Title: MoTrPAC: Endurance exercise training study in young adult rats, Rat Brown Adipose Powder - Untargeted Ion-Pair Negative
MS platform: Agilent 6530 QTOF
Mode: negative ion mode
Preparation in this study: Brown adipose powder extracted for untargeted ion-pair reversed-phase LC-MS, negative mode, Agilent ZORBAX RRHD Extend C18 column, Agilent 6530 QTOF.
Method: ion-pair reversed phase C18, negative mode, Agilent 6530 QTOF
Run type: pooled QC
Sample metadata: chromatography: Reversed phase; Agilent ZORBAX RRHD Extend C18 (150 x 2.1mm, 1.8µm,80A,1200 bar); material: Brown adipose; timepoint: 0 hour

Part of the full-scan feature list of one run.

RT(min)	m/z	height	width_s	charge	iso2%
9.43	842.171	2.1e3	10	-	-
9.44	744.107	6.9e3	11	-	-
9.44	769.142	5.0e3	6	1	41
9.44	720.117	4.1e3	8	-	-
9.44	853.088	3.8e3	5	-	-
9.44	923.116	2.5e3	5	-	-
9.44	246.005	2.0e3	4	-	-
9.46	1015.096	7.3e3	5	1	30
9.46	728.073	6.0e3	7	1	-
9.46	752.075	5.9e3	7	1	-
9.46	224.024	4.6e3	5	-	-
9.46	316.034	4.5e3	6	-	-
9.46	124.008	3.2e3	6	-	-
9.46	748.120	2.8e3	7	-	-
9.48	503.058	5.8e3	6	-	-
9.48	548.086	5.2e3	6	1	20
9.48	773.074	4.2e3	4	1	35
9.48	843.104	4.2e3	7	-	-
9.48	421.023	3.4e3	7	-	-
9.48	535.037	3.3e3	7	-	-
9.48	1037.082	3.0e3	4	-	-
9.48	1093.131	2.6e3	4	1	-
9.48	453.075	2.2e3	7	-	-
9.48	1117.132	2.2e3	5	-	-
9.49	782.144	8.0e3	8	1	13
9.49	174.041	4.3e3	6	-	-
9.49	393.039	3.1e3	6	-	-
9.49	347.056	2.2e3	17	-	-
9.51	736.101	3.3e3	6	-	-
9.51	434.038	2.6e3	5	-	-
9.51	664.013	2.0e3	6	-	-
9.53	370.039	5.6e3	6	-	-
9.53	698.122	3.5e3	6	1	-
9.53	504.066	3.0e3	7	-	-
9.53	510.992	2.5e3	4	-	-
9.53	301.017	2.2e3	5	-	-
9.53	645.097	2.1e3	6	-	-
9.54	388.065	6.8e3	5	1	-
9.54	324.051	4.6e3	5	-	-
9.54	254.991	3.7e3	6	-	-
9.54	686.123	2.5e3	8	-	-
9.54	433.033	2.3e3	5	-	-
9.54	610.059	2.1e3	4	-	-
9.56	957.164	3.8e3	6	1	-
9.56	673.052	3.1e3	6	-	-
9.56	489.036	2.5e3	7	-	-
9.56	489.069	2.5e3	5	1	-
9.56	766.109	2.1e3	5	1	-
9.58	146.966	1.0e4	15	-	-
9.58	468.095	9.5e3	5	1	14
9.58	746.087	8.5e3	7	1	13
9.58	600.087	7.6e3	6	1	-
9.58	275.001	3.6e3	4	-	-
9.58	124.984	3.4e3	21	-	-
9.58	504.996	3.2e3	6	-	-
9.58	326.193	2.4e3	15	-	-
9.59	728.134	7.0e3	7	1	-
9.59	283.025	2.6e3	5	-	-
9.59	693.105	2.3e3	5	-	-
9.61	666.142	6.6e3	7	-	-
9.61	402.011	5.0e3	6	-	-
9.61	632.101	3.6e3	6	-	-
9.61	749.189	3.4e3	6	1	-
9.61	217.004	2.5e3	19	-	-
9.63	409.956	2.8e3	5	-	-
9.63	766.062	2.6e3	6	-	-
9.63	405.152	2.6e3	5	-	-
9.63	314.019	2.2e3	5	-	-
9.64	453.004	8.4e3	6	-	-
9.64	324.978	8.3e3	6	-	-
9.64	432.148	4.5e3	6	1	-
9.64	897.163	4.3e3	12	-	-
9.64	870.125	3.5e3	5	1	-
9.64	536.210	2.8e3	6	-	-
9.64	606.999	2.8e3	4	-	-
9.64	253.013	2.3e3	4	-	-
9.64	736.148	2.3e3	4	-	-
9.64	306.075	2.1e3	6	-	-
9.66	643.041	9.6e3	7	1	-
9.66	580.046	8.2e3	5	1	-
9.66	889.078	6.3e3	4	1	-
9.66	862.068	5.9e3	4	1	-
9.66	1144.144	4.5e3	5	-	-
9.66	884.051	4.4e3	5	-	-
9.66	911.063	4.4e3	5	-	-
9.66	1166.122	3.3e3	5	-	-
9.66	692.036	3.0e3	7	-	-
9.66	382.100	2.8e3	5	-	-
9.66	1171.156	2.3e3	5	-	-
9.68	687.051	4.0e3	8	-	-
9.68	665.022	3.5e3	4	-	-
9.68	1117.135	2.8e3	5	-	-
9.68	814.184	2.6e3	6	1	-
9.68	815.099	2.4e3	6	-	-
9.69	1001.090	6.4e3	5	1	18
9.69	1139.125	4.5e3	6	1	-
9.69	1028.100	4.5e3	5	1	-
9.69	590.091	4.2e3	8	1	-
9.69	746.022	3.8e3	4	-	-
9.69	574.059	3.4e3	10	1	-
9.69	720.106	3.3e3	7	1	-
9.69	1050.086	2.6e3	5	-	-
9.69	1161.114	2.2e3	5	1	39
9.69	193.171	2.1e3	18	-	-
9.69	768.006	2.0e3	4	-	-
9.69	724.079	2.0e3	6	-	-
9.71	526.995	7.8e3	5	1	-
9.71	322.001	7.8e3	5	-	-
9.71	907.022	6.0e3	3	-	-
9.71	682.128	5.9e3	10	1	-
9.71	908.124	4.7e3	6	1	-
9.71	463.998	4.6e3	5	-	-
9.71	1023.074	3.0e3	5	-	-
9.71	548.978	2.9e3	4	-	-
9.71	1009.143	2.2e3	5	-	-
9.72	846.020	8.9e3	5	-	-
9.72	487.973	4.8e3	5	-	-
9.72	902.105	4.6e3	5	1	-
9.72	166.976	4.2e3	5	-	-
9.72	424.978	3.5e3	4	-	-
9.72	700.079	3.2e3	4	-	-
9.72	868.002	2.8e3	4	-	-
9.72	1121.121	2.4e3	5	-	-
9.72	962.071	2.0e3	7	-	-
9.74	184.987	9.6e3	6	-	-
9.74	659.112	7.0e3	12	1	13
9.74	628.010	4.3e3	4	-	-
9.74	627.087	3.3e3	6	1	-
9.74	352.969	3.0e3	4	-	-
9.74	807.000	2.9e3	4	-	-
9.74	78.960	2.9e3	7	-	-
9.74	782.016	2.8e3	5	-	-
9.76	470.001	6.6e3	4	-	-
9.76	411.996	4.8e3	4	-	-
9.76	660.998	4.3e3	4	-	-
9.76	621.978	4.3e3	4	-	-
9.76	370.981	3.2e3	4	-	-
9.76	161.915	3.1e3	4	-	-
9.76	380.024	3.0e3	5	-	-
9.76	588.989	2.9e3	4	-	-
9.76	96.970	2.7e3	4	-	-
9.76	306.051	2.7e3	5	-	-
9.76	369.276	2.6e3	7	-	-
9.76	217.975	2.5e3	5	-	-
9.77	587.171	9.9e3	4	1	-
9.77	79.959	6.7e3	5	-	-
9.77	961.048	5.6e3	4	-	-
9.77	535.989	5.5e3	4	-	-
9.77	928.062	5.0e3	4	-	-
9.77	633.956	4.0e3	4	-	-
9.77	808.138	3.5e3	6	1	-
9.77	543.058	2.4e3	4	-	-
9.77	1185.092	2.2e3	5	1	33
9.77	119.036	2.2e3	5	-	-
9.77	295.918	2.0e3	4	-	-
9.79	293.960	8.0e3	4	-	-
9.79	351.976	5.3e3	4	-	-
9.79	59.015	4.3e3	46	-	-
9.79	534.924	4.1e3	3	-	-
9.79	764.049	3.3e3	7	1	-
9.79	106.982	2.3e3	5	-	-
9.79	1146.071	2.2e3	4	-	-
9.81	315.942	8.5e3	4	-	-
9.81	1037.035	7.8e3	4	1	31
9.81	539.985	5.1e3	6	1	-
9.81	862.018	4.9e3	7	1	17
9.81	1156.983	3.8e3	4	-	-
9.81	435.892	3.1e3	3	-	-
9.81	500.963	2.1e3	7	-	-
9.82	1177.901	3.8e3	5	-	-
9.84	216.910	6.3e3	5	-	-
9.84	336.858	5.0e3	4	-	-
9.84	670.047	4.6e3	5	1	-
9.84	434.827	2.6e3	4	-	-
9.84	88.989	2.3e3	8	-	-
9.84	456.808	2.3e3	5	-	-
9.84	709.113	2.1e3	7	-	-
9.86	341.048	5.1e3	6	-	-
9.87	436.957	6.9e3	5	-	-
9.87	458.939	3.8e3	4	-	-
9.87	556.905	2.9e3	4	-	-
9.87	776.065	2.2e3	4	-	-
9.87	696.141	2.1e3	8	-	-
9.89	194.928	1.0e4	7	-	-
9.89	885.968	6.9e3	3	-	-
9.89	360.972	3.9e3	5	-	-
9.89	1169.099	3.9e3	6	-	-
9.89	863.987	3.3e3	3	-	-
9.89	700.967	3.2e3	4	-	-
9.89	1082.059	2.9e3	9	-	-
9.89	643.940	2.9e3	3	-	-
9.89	370.970	2.5e3	6	-	-
9.91	772.039	1.0e4	5	-	-
9.91	545.972	1.0e4	5	1	-
9.91	973.002	8.6e3	5	1	-
9.91	700.035	7.4e3	6	-	-
9.91	951.019	5.5e3	5	1	-
9.91	678.986	5.1e3	4	-	-
9.91	1128.000	4.6e3	5	1	-
9.91	345.010	4.5e3	7	-	-
9.91	540.054	3.9e3	11	-	-
9.91	809.983	3.6e3	7	-	-
9.91	394.003	3.5e3	6	-	-
9.91	994.984	3.3e3	5	1	-
9.91	1091.145	2.1e3	3	-	-
9.92	538.001	5.1e3	7	1	-
9.92	535.055	4.5e3	5	1	-
9.92	530.008	4.1e3	7	-	-
9.92	1105.126	4.0e3	6	1	-
9.92	440.041	3.8e3	6	-	-
9.92	717.026	3.6e3	5	-	-
9.92	612.015	3.5e3	7	-	-
9.92	967.084	2.4e3	6	-	-
9.92	787.114	2.3e3	6	1	-
9.92	78.960	2.3e3	6	-	-
9.92	736.009	2.0e3	7	-	-
9.94	905.965	5.7e3	6	1	-
9.94	869.060	5.1e3	7	-	-
9.94	777.083	4.6e3	6	-	-
9.94	525.949	4.1e3	6	-	-
9.94	1021.092	3.3e3	7	1	-
9.94	890.055	3.3e3	6	-	-
9.94	867.071	2.7e3	5	-	-
9.94	1086.267	2.1e3	7	1	-
9.94	879.135	2.0e3	7	-	-
9.96	886.099	9.0e3	6	1	-
9.96	891.008	5.0e3	6	1	-
9.96	796.031	3.7e3	5	-	-
9.96	468.034	3.5e3	7	-	-
9.96	526.967	3.3e3	6	-	-
9.96	261.980	2.7e3	5	-	-
9.96	773.084	2.5e3	8	1	-
9.96	369.001	2.3e3	5	-	-
9.96	912.984	2.0e3	8	-	-
9.97	532.982	8.1e3	9	1	-
9.97	901.815	5.4e3	9	1	-
9.97	918.999	4.3e3	6	1	-
9.97	522.064	3.8e3	6	-	-
9.97	859.078	3.2e3	6	1	-
9.97	553.903	3.2e3	6	-	-
9.97	978.931	2.8e3	6	1	101
9.97	551.901	2.6e3	7	-	-
9.97	974.936	2.5e3	5	-	-
9.97	158.926	2.1e3	7	-	-
9.97	791.101	2.0e3	5	1	-
9.99	813.075	1.0e4	7	-	-
9.99	802.017	4.3e3	6	1	-
9.99	983.176	3.6e3	7	1	-
9.99	673.969	3.0e3	7	1	45
9.99	552.903	2.1e3	7	-	-
10.01	665.069	6.2e3	7	1	21
10.01	550.904	2.1e3	7	-	-
10.02	405.073	5.4e3	6	-	-
10.02	435.958	4.3e3	5	-	-
10.02	662.013	3.8e3	6	1	-
10.02	470.103	3.5e3	11	1	-
10.02	197.041	2.4e3	9	-	-
10.02	670.960	2.2e3	6	-	-
10.02	111.009	2.1e3	6	-	-
10.04	405.029	9.4e3	5	1	-
10.04	459.121	5.4e3	6	1	-
10.04	275.998	4.2e3	8	-	-
10.04	297.979	2.8e3	6	-	-
10.04	208.065	2.0e3	6	-	-
10.06	1089.186	6.8e3	6	1	22
10.06	213.002	3.0e3	7	-	-
10.06	805.145	2.7e3	6	1	-
10.07	840.102	4.6e3	6	1	-
10.07	1111.166	3.4e3	6	1	-
10.07	824.204	2.4e3	7	1	-
10.07	625.947	2.1e3	6	-	-
10.09	603.966	3.6e3	8	-	-
10.09	862.083	2.6e3	4	-	-
10.09	706.121	2.5e3	6	1	-
10.09	831.140	2.5e3	5	1	-
10.11	611.145	5.7e3	31	-	-
10.11	493.108	4.4e3	5	1	-
10.11	916.213	3.5e3	5	1	-
10.12	807.152	2.1e3	10	1	-
10.16	804.043	2.8e3	7	1	35
10.16	612.148	2.1e3	24	-	-
10.16	468.164	2.0e3	4	-	-
10.19	644.147	6.0e3	6	1	20
10.21	455.098	8.6e3	6	1	-
10.21	360.972	4.0e3	6	-	-
10.21	799.020	3.6e3	8	1	31
10.21	790.073	3.4e3	7	1	-
10.21	964.229	2.8e3	6	1	-
10.21	1086.105	2.4e3	5	1	-
10.21	336.033	2.3e3	4	-	-
10.22	540.068	2.4e3	5	-	-
10.24	467.181	4.2e3	6	-	-
10.24	996.010	3.6e3	5	-	-
10.24	141.017	2.4e3	26	-	-
10.24	143.991	2.2e3	15	-	-
10.26	124.984	5.4e3	23	-	-
10.26	772.159	4.4e3	5	1	30
10.26	326.193	3.6e3	25	-	-
10.26	825.094	3.5e3	11	-	-
10.26	890.185	3.2e3	5	1	24
10.26	495.013	2.7e3	5	-	-
10.27	532.982	6.8e3	7	-	-
10.27	804.115	4.6e3	11	-	-
10.27	617.960	3.4e3	9	-	-
10.27	875.036	3.3e3	5	-	-
10.27	428.029	2.4e3	7	-	-
10.29	853.058	6.8e3	5	1	-
10.29	1031.128	3.3e3	5	1	-
10.29	437.046	3.1e3	6	-	-
10.31	604.101	9.7e3	6	1	-
10.31	422.088	6.3e3	6	-	-
10.31	1009.149	3.4e3	5	1	-
10.32	729.171	7.7e3	6	1	19
10.32	521.001	3.2e3	8	-	-
10.32	805.115	2.6e3	8	-	-
10.36	778.082	7.1e3	6	1	21
10.36	564.040	6.1e3	7	-	-
10.36	669.150	4.6e3	7	1	23
10.36	525.097	3.0e3	6	-	-
10.36	443.251	2.2e3	8	-	-
10.37	721.095	6.9e3	5	-	-
10.37	654.151	2.6e3	4	-	-
10.37	217.004	2.6e3	24	-	-
10.37	698.101	2.3e3	7	-	-
10.37	697.096	2.2e3	5	-	-
10.39	722.100	6.7e3	6	1	-
10.39	711.103	4.5e3	12	-	-
10.39	712.110	3.6e3	8	1	-
10.39	947.154	3.5e3	6	1	-
10.39	289.068	2.5e3	5	-	-
10.39	743.083	2.4e3	3	1	-
10.39	694.130	2.3e3	7	-	-
10.41	345.135	8.0e3	5	-	-
10.41	661.123	4.5e3	6	-	-
10.41	875.147	4.4e3	6	1	18
10.42	325.065	6.7e3	5	-	-
10.42	790.170	4.0e3	8	1	-
10.42	801.108	3.4e3	8	1	-
10.42	388.060	3.2e3	5	-	-
10.42	776.157	3.1e3	6	1	42
10.42	410.043	2.8e3	5	-	-
10.44	788.098	7.4e3	6	1	-
10.44	792.112	3.3e3	6	1	-
10.44	403.009	2.7e3	7	-	-
10.44	481.978	2.7e3	21	-	-
10.44	675.137	2.6e3	5	-	-
10.46	885.118	5.3e3	6	1	-
10.46	540.056	3.6e3	12	-	-
10.47	601.079	4.6e3	5	2	-
10.49	709.095	7.7e3	7	-	-
10.49	471.015	2.3e3	7	-	-
10.49	918.103	2.3e3	7	1	-
10.51	710.097	7.3e3	6	-	-
10.51	1009.109	3.6e3	7	1	32
10.51	731.078	2.6e3	7	-	-
10.51	493.106	2.3e3	5	-	-
10.51	872.105	2.3e3	12	-	-
10.52	928.145	6.0e3	5	1	-
10.52	1031.167	4.2e3	12	1	33
10.52	484.050	3.9e3	6	-	-
10.52	325.034	3.6e3	7	-	-
10.52	172.992	2.7e3	6	-	-
10.52	1133.097	2.4e3	7	1	-
10.52	950.125	2.1e3	7	1	-
10.54	1111.114	4.9e3	7	1	-
10.54	922.133	3.6e3	9	1	-
10.56	713.258	7.2e3	4	1	-
10.56	853.092	3.9e3	4	-	-
10.56	811.133	2.8e3	6	-	-
10.56	770.090	2.8e3	7	-	-
10.56	600.069	2.7e3	5	-	-
10.56	874.115	2.7e3	5	1	75
10.56	800.085	2.6e3	10	-	-
10.56	212.003	2.6e3	4	-	-
10.56	512.114	2.5e3	5	-	-
10.56	798.235	2.4e3	4	-	-
10.56	896.096	2.1e3	8	-	-
10.56	795.259	2.0e3	4	-	-
10.57	803.111	9.3e3	6	-	-
10.57	528.054	8.2e3	6	1	-
10.57	515.089	5.4e3	6	1	-
10.57	826.021	5.0e3	5	-	-
10.57	732.079	3.0e3	11	1	-
10.57	861.118	2.6e3	8	1	-
10.57	509.140	2.3e3	6	-	-
10.57	805.111	2.1e3	6	-	-
10.59	854.126	4.5e3	6	1	-
10.59	825.094	3.9e3	9	-	-
10.59	845.116	2.7e3	9	-	-
10.59	751.104	2.7e3	10	-	-
10.59	543.026	2.2e3	5	-	-
10.59	768.124	2.1e3	5	-	-
10.61	443.126	1.0e4	6	1	-
10.61	903.113	5.2e3	6	1	-
10.61	798.067	2.7e3	6	-	-
10.61	815.111	2.5e3	9	1	-
10.61	738.118	2.5e3	7	-	-
10.61	632.096	2.1e3	6	-	-
10.62	410.145	9.6e3	4	-	-
10.62	612.948	6.5e3	13	-	-
